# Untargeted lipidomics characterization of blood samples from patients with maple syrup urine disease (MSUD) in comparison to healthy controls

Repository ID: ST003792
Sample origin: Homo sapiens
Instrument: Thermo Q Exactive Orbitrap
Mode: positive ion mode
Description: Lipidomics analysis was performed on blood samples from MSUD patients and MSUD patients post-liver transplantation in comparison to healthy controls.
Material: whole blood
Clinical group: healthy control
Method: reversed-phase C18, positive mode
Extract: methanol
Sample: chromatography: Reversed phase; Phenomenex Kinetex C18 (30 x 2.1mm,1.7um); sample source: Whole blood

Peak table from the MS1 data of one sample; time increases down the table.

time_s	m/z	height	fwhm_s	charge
84	512.4154	7.5e4	8	-
84	736.4019	5.4e4	5	-
84	874.5790	4.5e4	14	-
84	878.6407	4.5e4	14	-
84	752.3973	4.4e4	8	-
84	175.0900	4.1e4	78	-
84	146.0812	3.7e4	79	-
84	759.2217	3.5e4	26	-
85	578.3285	3.1e5	4	-
85	184.0731	2.1e5	10	-
85	1093.5721	2.0e5	6	1
85	448.3388	1.8e5	5	-
85	300.2894	1.6e5	6	-
85	561.8270	1.3e5	9	-
85	1121.6465	9.9e4	8	1
85	668.3754	9.7e4	8	-
85	468.3889	9.1e4	8	-
85	834.6144	7.3e4	15	-
85	399.2505	5.3e4	31	-
85	934.5254	4.8e4	14	-
85	888.6053	4.6e4	14	-
85	612.1832	4.1e4	66	-
85	178.1227	4.1e4	78	-
85	369.1245	4.1e4	23	-
85	373.3224	3.8e4	43	-
85	826.4852	3.8e4	5	-
85	199.1805	3.7e4	83	-
85	634.3709	3.5e4	9	-
87	415.3204	3.7e5	6	1
87	564.2698	2.7e5	6	-
87	596.3554	2.3e5	5	-
87	648.3840	1.4e5	5	-
87	746.5613	1.3e5	15	-
87	282.2789	1.3e5	8	-
87	680.3775	9.1e4	6	-
87	932.5111	7.4e4	10	1
87	354.2761	3.5e4	34	-
87	261.1804	2.8e4	38	-
87	263.1340	2.6e4	61	-
88	538.3137	3.2e5	5	-
88	436.2820	2.8e5	5	-
88	473.3734	1.8e5	4	-
88	492.2486	1.8e5	5	-
88	734.2503	1.8e5	22	1
88	1053.5782	1.8e5	5	1
88	702.5355	1.7e5	14	-
88	722.4589	1.3e5	8	1
88	1079.5912	1.1e5	6	1
88	682.3914	1.0e5	8	-
88	790.5878	8.3e4	17	1
88	720.4435	7.2e4	12	-
88	675.2324	7.0e4	28	-
88	1119.5869	6.5e4	9	-
88	706.4283	4.3e4	14	-
88	662.3657	4.1e4	10	-
88	131.1180	3.9e4	92	-
89	638.3659	3.9e5	9	1
89	402.3575	2.9e5	6	1
89	339.2891	2.6e5	10	-
89	284.3309	2.1e5	10	-
89	1137.5237	1.3e5	5	-
89	411.3253	7.8e4	9	-
89	700.3763	6.2e4	5	-
89	622.3714	5.9e4	12	-
89	424.3630	5.7e4	30	-
89	223.1691	4.5e4	21	-
89	227.2005	4.5e4	88	-
89	228.2322	3.6e4	40	-
91	521.4199	3.4e5	8	1
91	658.5094	2.2e5	21	1
91	539.4302	2.1e5	8	-
91	636.3868	1.4e5	6	-
91	326.3779	1.4e5	6	-
91	302.3052	1.2e5	8	-
91	293.2472	1.1e5	5	-
91	694.3917	9.3e4	6	-
91	556.4585	9.2e4	6	-
91	1077.5790	8.5e4	5	-
91	724.3997	5.4e4	18	-
91	380.3368	4.0e4	12	-
91	746.4599	3.7e4	25	-
91	172.1332	3.0e4	65	-
91	266.9665	3.0e4	5	-
92	614.4832	2.7e5	18	1
92	309.2422	2.6e5	8	1
92	620.3917	2.3e5	8	1
92	572.3708	2.2e5	5	-
92	566.3454	1.6e5	5	-
92	487.3893	1.5e5	4	-
92	708.4076	1.1e5	6	-
92	273.1671	1.1e5	100	-
92	277.2161	7.3e4	8	-
92	467.3724	4.5e4	18	-
92	210.1004	3.6e4	19	-
92	692.3777	2.7e4	5	-
93	526.4309	3.2e5	28	1
93	502.2904	3.1e5	5	-
93	570.4571	3.1e5	26	1
93	690.4323	2.3e5	5	-
93	574.8668	1.9e5	5	-
93	916.5168	1.4e5	22	1
93	439.3817	9.1e4	39	-
93	727.4022	8.5e4	5	-
93	664.4177	8.4e4	13	-
93	501.4058	6.2e4	8	-
93	181.0285	6.1e4	119	-
93	503.3333	6.0e4	14	-
93	1139.6564	5.2e4	8	-
93	415.2820	4.5e4	22	-
93	1103.5929	4.2e4	10	-
93	890.6214	3.7e4	9	-
93	664.3820	3.5e4	8	-
93	149.0598	3.0e4	45	-
93	213.1485	3.0e4	5	-
93	153.0911	3.0e4	68	-
93	476.3585	2.9e4	8	-
93	193.1436	2.9e4	65	-
94	578.3452	3.2e5	5	1
94	680.4487	2.9e5	9	1
94	1165.6648	7.6e4	8	-
94	370.2774	5.4e4	7	-
94	702.4319	4.9e4	5	-
94	940.5396	4.5e4	8	-
96	580.3968	3.9e5	4	-
96	548.3709	3.2e5	5	-
96	692.4488	1.9e5	12	1
96	427.2987	1.7e5	5	-
96	706.4641	1.7e5	7	1
96	303.2317	1.7e5	4	-
96	397.3100	1.6e5	10	-
96	522.3203	1.1e5	8	-
96	1163.6562	8.8e4	7	-
96	582.3761	6.2e4	10	-
96	592.3614	4.9e4	9	-
96	416.3734	3.6e4	7	-
96	670.3796	3.2e4	7	-
97	482.4048	3.5e5	28	1
97	463.1302	2.4e5	4	-
97	506.3606	2.2e5	5	-
97	336.3258	1.7e5	4	-
97	317.2474	1.4e5	4	-
97	741.5185	1.3e5	5	-
97	678.3971	1.2e5	8	-
97	412.3896	1.1e5	7	-
97	583.3402	1.0e5	9	-
97	371.1012	1.0e5	8	-
97	297.0823	9.8e4	7	-
97	223.0635	6.5e4	10	-
97	381.3152	5.4e4	8	-
97	459.3079	5.2e4	23	-
97	662.4022	4.9e4	12	-
97	450.2769	3.8e4	12	-
98	536.3346	3.6e5	5	-
98	562.8344	2.9e5	7	-
98	394.3526	2.3e5	32	1
98	360.3624	1.7e5	7	-
98	716.4473	1.5e5	5	-
98	690.3970	1.4e5	4	-
98	350.3262	1.3e5	31	-
98	648.4232	1.3e5	7	-
98	506.3243	1.2e5	4	-
98	251.0466	9.8e4	28	-
98	333.2997	8.3e4	27	-
98	675.5069	6.9e4	9	-
98	402.3214	4.9e4	24	-
98	212.2009	3.9e4	50	-
98	1081.6491	3.8e4	7	-
98	421.2246	3.4e4	16	-
98	464.4309	3.1e4	7	-
100	563.4282	2.4e5	7	1
100	558.4731	1.9e5	8	1
100	1121.6038	1.7e5	7	1
100	217.1046	1.7e5	92	-
100	606.4127	1.7e5	7	-
100	599.4993	1.5e5	7	-
100	352.3208	1.4e5	5	-
100	660.4230	1.2e5	8	-
100	579.4024	1.2e5	7	-
100	410.3742	1.0e5	5	-
100	541.4477	8.1e4	13	-
100	495.4043	8.1e4	7	-
100	355.2820	7.8e4	36	-
100	523.4362	7.7e4	10	-
100	604.3611	6.9e4	7	-
100	561.3066	5.9e4	5	-
100	311.1039	5.7e4	30	-
100	263.2368	5.1e4	18	-
100	245.1858	4.8e4	120	-
100	371.2556	4.7e4	19	-
101	417.3362	3.5e5	6	1
101	692.4129	3.3e5	5	-
101	606.3763	2.8e5	7	1
101	694.4280	1.3e5	4	-
101	684.3957	1.2e5	9	1
101	628.4977	9.8e4	9	-
101	377.3260	8.7e4	25	-
101	475.3905	7.4e4	9	-
101	778.4859	6.5e4	7	-
101	269.1857	6.4e4	90	-
101	672.5253	5.3e4	8	-
101	215.1252	5.3e4	76	-
101	862.5055	4.1e4	14	-
101	399.3080	4.0e4	10	-
102	589.3272	3.4e5	5	-
102	662.4386	3.3e5	5	1
102	618.3775	1.5e5	6	-
102	584.4718	1.1e5	10	-
102	608.4284	1.0e5	5	-
102	908.5094	6.6e4	14	-
102	289.2735	4.8e4	19	-
104	664.4541	3.9e5	6	1
104	496.3761	2.0e5	5	-
104	678.4336	1.3e5	5	-
104	733.5484	9.9e4	8	-
104	708.4921	8.1e4	6	-
104	171.1380	3.7e4	26	-
105	399.3256	2.8e5	8	-
105	689.5223	2.6e5	5	-
105	1105.6112	2.3e5	6	1
105	540.4465	1.4e5	9	-
105	686.4383	1.1e5	5	-
105	844.4959	1.1e5	16	1
105	634.4440	9.5e4	8	-
105	586.5040	7.8e4	12	-
105	666.4338	7.7e4	5	-
105	632.3915	7.3e4	10	-
105	591.4590	7.2e4	10	-
105	862.5881	6.4e4	6	-
105	730.4658	6.0e4	24	-
105	151.0965	5.5e4	100	-
105	910.5229	4.8e4	10	-
105	241.0859	4.5e4	62	-
105	772.4759	4.4e4	9	-
105	306.3001	3.8e4	17	-
106	1139.5399	3.8e5	5	-
106	427.3570	3.7e5	8	-
106	676.4161	3.5e5	4	-
106	676.4541	2.6e5	10	1
106	890.5007	1.7e5	13	1
106	918.5322	1.7e5	26	1
106	700.4525	1.6e5	6	-
106	420.3317	1.5e5	16	-
106	698.5196	1.5e5	10	1
106	720.4448	1.4e5	6	-
106	496.4205	1.2e5	12	1
106	443.3513	9.4e4	13	-
106	856.4959	8.3e4	21	1
106	690.4336	6.6e4	8	-
106	934.5301	6.0e4	8	-
106	760.4746	5.9e4	19	-
106	872.4919	5.7e4	13	-
106	865.5601	5.7e4	17	-
106	311.2942	5.4e4	46	-
106	748.4762	5.4e4	12	-
106	750.4922	5.3e4	5	-
106	914.5744	5.1e4	15	-
106	611.1846	5.1e4	136	-
106	984.5636	4.7e4	6	-
106	211.1329	3.9e4	69	-
107	900.5226	3.9e5	15	1
107	590.3809	1.8e5	6	1
107	636.4227	1.7e5	8	-
107	920.5483	1.7e5	12	1
107	762.4909	1.4e5	18	1
107	452.3941	1.3e5	13	-
107	634.4079	1.1e5	12	1
107	747.5633	1.1e5	6	-
107	847.5149	8.4e4	22	-
107	739.5450	8.2e4	8	-
107	818.4815	7.6e4	13	-
107	627.5299	5.7e4	6	-
107	261.1307	3.3e4	22	-
109	430.3889	3.8e5	6	1
109	592.3970	3.6e5	8	-
109	968.5703	2.5e5	8	1
109	898.5059	1.8e5	12	1
109	708.4808	1.3e5	6	-
109	951.5405	1.2e5	6	-
109	251.2003	9.0e4	9	-
109	312.3621	7.9e4	8	-
109	646.4072	7.9e4	10	-
109	872.5270	7.2e4	17	1
109	610.5034	5.5e4	13	-
109	933.5309	5.0e4	5	-
109	851.5817	4.4e4	14	-
110	718.4633	1.6e5	10	-
110	864.6053	1.4e5	15	1
110	904.6006	1.4e5	10	1
110	784.5108	8.6e4	31	1
110	867.5199	6.4e4	10	-
111	508.3397	3.1e5	10	1
111	822.5475	2.8e5	6	1
111	802.4853	2.7e5	18	1
111	820.4960	2.3e5	12	1
111	612.5196	2.2e5	10	1
111	595.4929	1.6e5	9	1
111	702.4697	1.5e5	5	1
111	720.4800	1.1e5	19	-
111	408.3681	9.6e4	14	-
111	577.4823	8.9e4	14	-
111	617.4750	8.5e4	9	1
111	854.5162	8.1e4	22	-
111	354.3362	7.5e4	6	-
111	734.4957	7.0e4	6	-
111	674.4381	7.0e4	17	-
111	316.3207	5.4e4	12	-
111	152.1071	3.8e4	83	-
113	550.3501	3.1e5	8	-
113	385.3786	2.1e5	8	-
113	732.4797	1.6e5	6	-
113	826.4847	8.9e4	22	-
113	297.2899	5.7e4	24	-
113	784.4750	5.6e4	24	-
114	875.5099	2.7e5	14	-
114	538.3865	2.1e5	5	-
114	190.1259	1.7e5	15	-
114	554.4609	5.3e4	5	-
114	207.1591	5.0e4	139	-
114	377.2112	4.6e4	9	-
114	185.0822	3.2e4	8	-
115	705.4689	3.0e5	6	1
115	371.1012	2.5e5	4	-
115	885.5314	1.9e5	20	-
115	764.5059	1.7e5	15	1
115	279.2317	1.4e5	26	-
115	653.5458	1.1e5	10	-
115	349.2372	1.1e5	13	-
115	953.5780	8.6e4	11	1
115	917.5362	8.6e4	10	-
115	575.4665	8.4e4	10	-
115	793.5389	5.4e4	15	-
115	774.4913	5.3e4	20	-
115	685.2030	4.9e4	103	-
115	364.3418	4.1e4	6	-
116	722.4960	3.8e5	6	1
116	580.3970	1.7e5	4	-
116	578.3816	1.3e5	13	-
116	435.2642	1.1e5	13	-
116	822.4917	8.2e4	9	-
116	946.7033	7.9e4	10	-
116	523.4357	7.2e4	13	-
116	630.4128	6.5e4	5	-
116	510.4356	5.9e4	6	-
116	727.4527	5.6e4	12	-
118	888.6053	2.5e5	13	1
118	172.1154	2.3e5	13	-
118	692.4857	2.0e5	6	-
118	858.6452	1.6e5	13	-
118	900.5942	1.2e5	19	1
118	902.6756	1.1e5	8	1
118	505.4251	5.3e4	8	-
119	812.5064	3.9e5	20	1
119	884.5280	3.6e5	25	-
119	655.5617	3.6e5	6	1
119	890.6208	2.6e5	9	1
119	882.5108	2.5e5	18	1
119	369.3837	2.3e5	8	-
119	814.6199	2.3e5	8	-
119	606.4127	2.1e5	5	-
119	858.5476	1.9e5	18	1
119	952.5747	1.8e5	10	-
119	636.4625	9.9e4	5	-
119	713.4754	8.6e4	6	-
119	714.4731	7.0e4	10	-
119	935.5444	6.4e4	17	-
119	731.4842	6.2e4	5	-
119	711.4589	6.1e4	10	-
119	534.3552	5.5e4	8	-
119	761.5795	5.0e4	5	-
119	227.1278	3.6e4	19	-
120	859.6520	3.4e5	11	1
120	317.2685	3.3e5	8	1
120	399.3254	3.3e5	9	1
120	341.3049	2.9e5	8	1
120	417.3360	2.9e5	5	1
120	770.5982	2.8e5	9	1
120	597.5085	2.4e5	10	1
120	281.2473	2.3e5	8	-
120	299.2579	2.0e5	8	-
120	195.1227	2.0e5	108	-
120	434.3625	1.5e5	4	-
120	635.4647	1.4e5	5	-
120	840.5004	1.3e5	22	1
120	792.5329	1.1e5	11	-
120	263.2368	1.0e5	10	-
120	857.5349	7.8e4	27	-
120	874.5429	7.4e4	11	-
120	756.4820	6.5e4	18	-
120	334.2948	5.6e4	5	-
120	389.3456	5.0e4	97	-
121	726.5718	3.2e5	9	1
121	706.5011	2.6e5	4	-
121	731.5685	1.6e5	6	-
121	838.5199	1.4e5	22	-
121	719.5664	8.7e4	10	-
121	450.3576	5.8e4	6	-
123	682.5462	3.7e5	8	1
123	427.3568	3.4e5	5	-
123	898.5797	1.6e5	14	1
123	764.5412	8.5e4	18	1
